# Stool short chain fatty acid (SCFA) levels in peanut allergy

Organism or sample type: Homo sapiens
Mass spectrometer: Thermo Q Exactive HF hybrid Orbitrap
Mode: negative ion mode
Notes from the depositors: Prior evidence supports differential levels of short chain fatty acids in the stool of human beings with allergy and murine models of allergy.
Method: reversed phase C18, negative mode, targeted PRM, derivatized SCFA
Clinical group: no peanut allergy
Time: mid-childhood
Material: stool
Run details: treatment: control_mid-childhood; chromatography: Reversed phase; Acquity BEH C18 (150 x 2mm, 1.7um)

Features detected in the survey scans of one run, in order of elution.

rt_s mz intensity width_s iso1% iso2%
281 222.919 9.4e3 18 - -
281 445.854 6.9e3 4 - -
281 189.907 6.5e3 3 - -
282 165.893 1.0e4 16 - -
282 306.858 1.0e4 51 - -
282 189.076 7.3e3 3 - -
282 289.890 7.1e3 3 - -
282 214.883 6.3e3 2 - -
282 226.900 1.0e4 7 - -
282 174.915 9.0e3 2 - -
282 240.886 8.4e3 6 - -
282 245.103 8.2e3 11 - -
282 161.893 8.2e3 4 - -
282 286.912 8.0e3 4 - -
282 284.906 7.3e3 2 - -
282 207.984 7.0e3 6 - -
282 236.912 6.9e3 3 - -
282 173.044 6.9e3 3 - -
282 257.048 6.5e3 2 - -
282 441.013 6.0e3 1 - -
282 174.996 1.8e4 11 - -
282 390.901 1.2e4 22 - -
282 168.946 9.1e3 5 - -
282 168.947 8.0e3 7 - -
282 390.892 7.2e3 3 - -
282 173.936 6.6e3 3 - -
282 350.923 6.5e3 1 - -
283 365.888 1.6e4 11 - -
283 464.869 1.0e4 40 - -
283 218.970 1.0e4 71 - -
283 224.903 9.9e3 6 - -
283 195.906 7.4e3 9 - -
283 314.924 6.8e3 3 - -
283 231.871 8.6e3 10 - -
283 359.852 9.3e3 2 - -
283 180.930 8.6e3 1 - -
283 152.924 8.3e3 11 - -
283 340.877 7.5e3 6 - -
283 320.891 7.5e3 2 - -
283 317.922 7.1e3 4 - -
283 198.922 6.7e3 5 - -
283 181.015 1.1e4 21 - -
283 281.854 7.3e3 3 - -
284 364.877 1.0e4 18 - -
284 393.849 7.8e3 4 - -
284 282.953 1.0e4 26 - -
284 159.981 9.0e3 6 - -
284 257.103 6.9e3 5 - -
284 462.879 6.5e3 5 - -
285 273.047 1.1e4 2 - -
285 165.930 9.0e3 9 - -
285 169.944 6.5e3 2 - -
285 187.060 1.0e4 82 - -
285 277.914 9.3e3 3 - -
285 388.873 8.5e3 5 - -
285 273.884 7.8e3 4 - -
285 384.862 6.7e3 3 - -
285 253.860 6.7e3 5 - -
285 235.861 1.2e4 7 - -
285 184.889 9.4e3 12 - -
285 277.906 8.8e3 4 - -
285 387.875 8.6e3 14 - -
285 320.871 8.3e3 6 - -
285 229.108 7.3e3 8 - -
285 207.877 6.2e3 2 - -
285 250.915 1.0e4 17 - -
285 213.037 9.5e3 6 - -
285 284.906 9.4e3 13 - -
285 273.098 8.0e3 11 - -
285 287.916 7.2e3 3 - -
286 269.906 8.7e3 18 - -
286 179.841 7.7e3 10 - -
286 463.895 8.2e3 6 - -
286 198.894 6.9e3 3 - -
287 359.852 8.4e3 3 - -
287 209.012 6.4e3 5 - -
287 368.919 7.9e3 6 - -
287 333.838 7.3e3 2 - -
287 451.838 6.6e3 2 - -
287 336.908 5.9e3 3 - -
287 312.935 8.1e3 7 - -
288 350.923 7.8e3 3 - -
288 178.878 9.2e3 4 - -
288 247.890 8.2e3 10 - -
288 286.912 7.4e3 2 - -
288 226.900 9.6e3 1 - -
288 224.067 1.3e4 4 - -
288 202.960 9.5e3 60 - -
288 271.907 8.8e3 5 - -
288 161.893 8.1e3 8 - -
288 400.909 7.8e3 2 - -
288 150.885 7.7e3 2 - -
288 207.984 6.4e3 4 - -
288 355.893 6.3e3 2 - -
289 284.924 1.6e4 42 - -
289 173.045 6.9e3 5 - -
289 320.891 6.8e3 2 - -
289 251.901 6.3e3 2 - -
289 310.887 5.9e3 2 - -
289 174.996 1.7e4 6 - -
